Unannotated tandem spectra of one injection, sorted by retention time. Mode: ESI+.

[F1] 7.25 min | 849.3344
**over 50%** 537.3948
**15 to 50%** 538.3975
**up to 15%** 226.9536; 228.1398; 235.8027; 280.9075; 296.8077; 310.0994; 326.7798; 335.2152; 337.2273; 338.7018; 461.2494; 500.2943; 527.6213; 539.4050; 565.3013; 846.5848

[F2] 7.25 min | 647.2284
**over 50%** 335.2131
**15 to 50%** 107.9721; 121.0171; 136.9076; 137.0124; 153.0005; 171.0084; 184.8885; 213.0225; 286.1387; 308.7550; 336.2185; 337.1031; 374.2953; 375.2943; 434.8708; 463.2691; 490.3458

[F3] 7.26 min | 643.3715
**over 50%** 121.0145; 641.4343
**15 to 50%** 137.0117; 153.0076; 184.8902; 227.8213; 283.2577; 284.2718; 284.8272; 323.6716; 329.2490; 330.6951; 331.2299; 339.2441; 384.3239; 391.3073; 392.3049; 641.5767

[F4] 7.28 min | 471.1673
**over 50%** 116.0595; 117.0522; 133.0714; 149.0005; 158.9921; 164.1069; 174.1117; 189.2383; 189.9563; 197.0882; 215.7880; 223.1679; 244.2696; 254.1536; 273.1692; 287.0315; 291.9449; 292.1383

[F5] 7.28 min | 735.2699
**over 50%** 184.8966; 221.0678; 311.1516; 323.1489; 352.0835; 361.2509; 425.2872; 473.3472; 529.8132; 537.3852; 538.3961; 539.3755; 548.3427; 588.6100; 650.4745; 673.4773; 733.4230; 733.4780

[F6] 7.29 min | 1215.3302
**over 50%** 218.1303; 284.8876; 305.1147; 314.9053; 426.2934; 435.8054; 441.3363; 452.8846; 489.0067; 551.3950; 646.3694; 686.5651; 718.1793; 735.4888; 809.9908; 946.8072; 953.6785; 1177.1903

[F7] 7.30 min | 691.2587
**over 50%** 117.0930; 200.8587; 226.9598; 227.0738; 269.1380; 311.2970; 347.2712; 348.7898; 367.1837; 406.7528; 435.2902; 495.3116; 497.3069; 583.7959; 605.4453; 606.4006; 680.6379; 687.5874

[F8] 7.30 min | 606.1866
**over 50%** 103.0333; 124.0773; 135.0971; 282.2833; 299.0404; 305.1563; 305.1876; 354.3314; 387.7883; 537.3801; 538.4034; 540.3974; 544.3929; 603.3189; 603.3988; 603.4373; 604.3411; 604.4446

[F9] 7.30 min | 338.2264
**over 50%** 140.1071

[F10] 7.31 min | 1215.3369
**over 50%** 226.9598; 242.8377; 259.9354; 328.6640; 370.9230; 397.1168; 413.2855; 420.8700; 425.1353; 437.1816; 448.9323; 476.8827; 533.4108; 537.3930; 701.1021; 839.6841; 933.3211; 1043.1448

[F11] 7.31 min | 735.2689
**over 50%** 107.9643; 171.0760; 205.1232; 226.9571; 243.9368; 259.9418; 279.0823; 291.1667; 319.1470; 356.2860; 387.2398; 449.7508; 511.5615; 622.2896; 659.6075; 699.4694; 699.9011; 733.5057

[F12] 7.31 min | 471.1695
**over 50%** 116.0523; 144.9997; 162.9132; 172.1250; 184.8857; 185.8857; 208.0668; 223.9684; 320.8916; 469.3200
**15 to 50%** 135.0069; 285.8188; 313.1911; 367.1760; 436.4786; 468.7855

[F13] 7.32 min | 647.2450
**over 50%** 121.0177; 122.0175; 130.1625; 171.0240; 172.0275; 184.8894; 208.9808; 341.0317; 356.8499; 364.1696; 371.1494; 392.2963; 462.2800; 472.1053; 486.6770; 490.3237; 505.2299; 562.3972

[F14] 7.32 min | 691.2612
**over 50%** 134.9723; 216.1302; 222.0781; 226.9554; 282.1397; 309.2763; 313.1983; 316.2277; 333.1571; 348.9015; 367.2182; 448.8651; 487.9775; 552.9244; 584.8691; 647.4326; 689.2379; 689.5332

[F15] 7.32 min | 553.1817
**over 50%** 550.6257; 551.3487
**15 to 50%** 119.0850; 148.9786; 269.2492; 281.0576; 283.2540; 313.1736; 316.2524; 325.2637; 326.2296; 439.2191; 532.3543; 535.3065; 549.6392; 551.1287; 551.2736; 551.6522

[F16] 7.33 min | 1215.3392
**over 50%** 226.9449; 261.1338; 266.0452; 268.9521; 320.8632; 329.8306; 384.9483; 429.3274; 452.4013; 537.3807; 645.3934; 646.3949; 819.7629; 868.0527; 889.3384; 893.9442; 1011.9550; 1103.8822

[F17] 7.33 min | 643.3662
**over 50%** 121.0161; 138.0066; 171.0188; 283.2610; 284.2617; 373.3018; 391.3011; 395.8132; 607.4060; 641.4380
**15 to 50%** 137.0097; 172.1215; 226.9521; 245.0947; 403.0925; 489.8214; 513.2648; 606.4009

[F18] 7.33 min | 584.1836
**over 50%** 158.9620; 182.8940; 184.8912; 224.9346; 245.1290; 278.2054; 283.2875; 286.3575; 311.2954; 317.1769; 353.8971; 421.2418; 441.3197; 501.2696; 532.2166; 560.2351; 569.2926; 581.3799

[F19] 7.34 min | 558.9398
**over 50%** 133.9799; 145.0980; 184.8867; 185.8966; 202.0394; 241.2216; 246.8896; 261.1402; 281.2913; 327.1793; 332.8666; 387.0717; 394.2784; 440.2083; 455.7603; 500.7395; 506.8462; 557.3230

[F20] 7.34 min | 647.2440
**over 50%** 121.0138; 139.0068; 150.0519; 229.0878; 291.2008; 308.8845; 317.0954; 326.0894; 458.1173; 504.7921; 510.3337; 527.3882; 601.6562; 632.8951
**15 to 50%** 147.1092; 291.1121; 567.6082; 585.6203

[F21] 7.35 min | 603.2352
**over 50%** 129.9832; 145.9600; 266.1167; 295.1367; 356.8612; 367.2793; 385.1788; 431.2513; 450.7858; 484.3747; 537.3832; 539.3896; 595.5209; 601.4224
**15 to 50%** 123.9421; 129.0274; 269.1578; 430.2476

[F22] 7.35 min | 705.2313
**over 50%** 158.9670; 226.9531; 296.3073; 418.9330; 557.3747
**15 to 50%** 185.8881; 200.9545; 351.6841; 372.1777; 381.3098; 419.0838; 422.1533; 485.2775; 508.6805; 562.8244; 580.3535; 701.5717; 703.5513

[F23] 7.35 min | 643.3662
**over 50%** 121.0102; 137.0078; 641.4285
**15 to 50%** 104.9860; 121.0281; 138.0090; 139.0070; 177.0522; 218.0716; 258.8169; 345.8561; 347.1862; 391.3115; 537.3933; 543.3721; 561.4135; 639.3051; 640.4228

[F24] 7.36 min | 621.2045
**over 50%** 184.8912; 184.9860; 244.9639; 260.8219; 350.9269; 358.1595; 408.2356; 494.9887; 538.4087; 560.3577; 584.8520; 602.6428; 617.2708; 618.6363; 619.4344; 621.2081
**15 to 50%** 243.9463; 617.4537

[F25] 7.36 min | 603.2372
**over 50%** 123.0973; 127.1063; 150.1252; 184.8829; 203.1585; 218.8690; 226.9451; 240.1472; 243.9465; 246.0337; 246.1659; 250.8806; 261.1919; 274.1396; 311.2924; 539.3854; 565.3869; 601.3688

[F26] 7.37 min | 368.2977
**over 50%** 185.8832; 199.9656; 256.9601; 266.9910; 324.3167; 356.7112
**15 to 50%** 271.1076; 346.8194

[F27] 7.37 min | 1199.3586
**over 50%** 158.9631; 203.0649; 219.1812; 226.9568; 268.8381; 372.9117; 378.7456; 394.4131; 414.7805; 430.3016; 464.8816; 516.3450; 517.2726; 537.3809; 611.4059; 790.9426; 904.3891; 966.2469

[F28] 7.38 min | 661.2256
**over 50%** 152.0578; 172.0878; 180.9587; 184.8860; 252.8695; 295.8828; 301.2096; 320.8564; 389.1383; 391.1353; 403.8885; 440.8227; 495.2637; 614.4116; 628.4172
**15 to 50%** 371.1612; 599.4619; 659.3019

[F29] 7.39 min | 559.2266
**over 50%** 174.1302; 184.8869; 301.2140; 346.7915; 391.3517
**15 to 50%** 158.9721; 173.0865; 194.0740; 225.0721; 298.2944; 328.8845; 367.2184; 379.9782; 447.1508; 470.6667; 478.1532; 507.0123; 556.2807

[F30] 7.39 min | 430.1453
**over 50%** 311.2869; 318.1699
**15 to 50%** 159.0047; 176.9835; 185.8804; 296.9759; 311.0396; 312.3056; 359.2189; 371.2416; 427.3239; 428.2891; 428.3468
**up to 15%** 108.0756; 248.1391; 332.2026; 392.6916

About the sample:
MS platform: maXis
Extract: methanol
Run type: standard
Material: N-methyl-metacryloyl-lupinine
Method: Bruker maXis qTOF, C18, positive ESI, data-dependent MS/MS
Dataset: Pretwick Phytochemical Library (NIH)
